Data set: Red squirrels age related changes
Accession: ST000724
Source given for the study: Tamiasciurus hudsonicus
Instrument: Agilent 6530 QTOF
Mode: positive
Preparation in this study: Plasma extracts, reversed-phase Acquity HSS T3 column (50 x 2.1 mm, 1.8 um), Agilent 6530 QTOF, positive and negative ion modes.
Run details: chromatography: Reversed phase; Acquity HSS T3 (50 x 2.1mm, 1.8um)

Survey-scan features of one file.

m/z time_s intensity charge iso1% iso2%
253.141 1003 4.9e3 - - -
327.217 1004 1.2e4 1 19 7
344.245 1004 8.8e3 - - -
291.196 1004 8.5e3 1 20 -
309.206 1004 5.2e3 1 19 -
183.085 1005 3.2e3 - - -
342.264 1005 6.1e3 1 24 -
265.142 1007 8.0e3 1 16 -
194.118 1007 4.6e3 - - -
225.149 1007 3.9e3 - - -
393.226 1012 4.8e3 1 22 11
743.383 1014 4.6e3 2 91 -
299.144 1015 3.2e3 1 23 -
342.265 1015 1.6e4 1 29 -
143.961 1018 7.7e3 - - -
139.966 1020 3.2e3 - - -
257.172 1029 3.9e3 1 15 -
274.275 1030 1.7e4 1 21 -
276.200 1035 4.3e3 1 26 -
415.154 1036 3.3e3 - - -
207.136 1036 3.1e3 - - -
207.138 1037 3.6e3 - - -
193.123 1038 3.2e3 - - -
349.203 1040 3.4e3 - - -
371.184 1041 3.5e3 - - -
335.193 1042 3.3e3 - - -
370.087 1043 3.5e3 1 23 46
370.089 1044 3.9e3 1 21 42
143.032 1044 6.6e3 - - -
283.242 1046 3.6e3 - - -
300.200 1047 9.9e3 - - -
333.169 1048 2.0e4 1 18 -
311.188 1048 1.7e4 1 19 5
230.248 1048 1.0e4 1 19 -
289.216 1048 3.3e3 1 25 -
312.066 1051 3.1e3 - - -
158.055 1052 1.4e4 2 25 -
149.060 1052 1.1e4 1 12 -
217.085 1052 4.5e3 1 17 -
234.589 1052 6.2e3 - - -
279.055 1052 5.1e3 1 22 -
193.123 1052 3.8e3 - - -
277.180 1054 3.8e3 1 27 -
317.174 1055 3.8e3 1 24 -
290.270 1056 2.0e4 1 19 -
274.275 1056 4.3e3 1 18 -
182.985 1057 1.0e4 - - -
167.014 1057 6.4e3 - - -
334.295 1059 4.4e3 1 29 -
143.994 1059 3.1e3 - - -
409.165 1060 3.1e3 1 30 -
375.214 1061 3.6e3 1 23 -
331.249 1062 2.1e4 1 19 -
295.227 1062 1.5e4 1 22 -
185.104 1062 4.8e3 2 17 -
313.238 1062 4.3e3 1 23 -
812.919 1063 9.1e3 - - -
813.044 1063 8.9e3 - - -
812.796 1063 8.6e3 2 55 -
172.169 1063 8.5e3 1 14 -
928.621 1063 7.1e3 1 29 -
812.675 1063 6.0e3 2 114 -
929.335 1063 5.3e3 - - -
815.548 1063 3.2e3 - - -
928.910 1063 9.9e3 - - -
928.770 1063 9.4e3 1 17 -
929.051 1063 9.1e3 - - -
929.191 1063 6.8e3 - - -
812.547 1063 3.7e3 - - -
815.792 1063 3.5e3 - - -
335.223 1063 3.5e3 - - -
929.474 1063 3.4e3 - - -
813.412 1063 3.2e3 - - -
928.483 1064 3.6e3 - - -
928.635 1064 6.3e3 - - -
393.225 1064 5.4e3 1 23 -
249.182 1064 3.5e3 - - -
143.963 1066 6.6e3 - - -
277.107 1068 3.4e3 - - -
344.280 1068 3.3e3 1 28 -
317.176 1070 4.6e3 - - -
289.143 1071 4.6e3 1 16 -
313.238 1071 6.4e3 1 24 -
185.105 1071 4.0e3 2 22 -
205.615 1071 3.4e3 - - -
369.202 1072 3.1e3 - - -
168.983 1075 3.1e3 - - -
432.311 1075 1.6e4 1 29 5
414.302 1075 1.2e4 1 30 5
472.304 1075 6.7e3 - - -
940.774 1077 4.4e3 - - -
593.263 1077 1.1e4 1 42 11
940.490 1077 3.9e3 - - -
285.139 1077 3.1e3 - - -
823.177 1078 5.9e3 - - -
940.913 1078 4.5e3 - - -
823.301 1078 5.8e3 - - -
823.425 1078 4.6e3 - - -
823.543 1079 3.7e3 - - -
823.052 1079 5.0e3 - - -
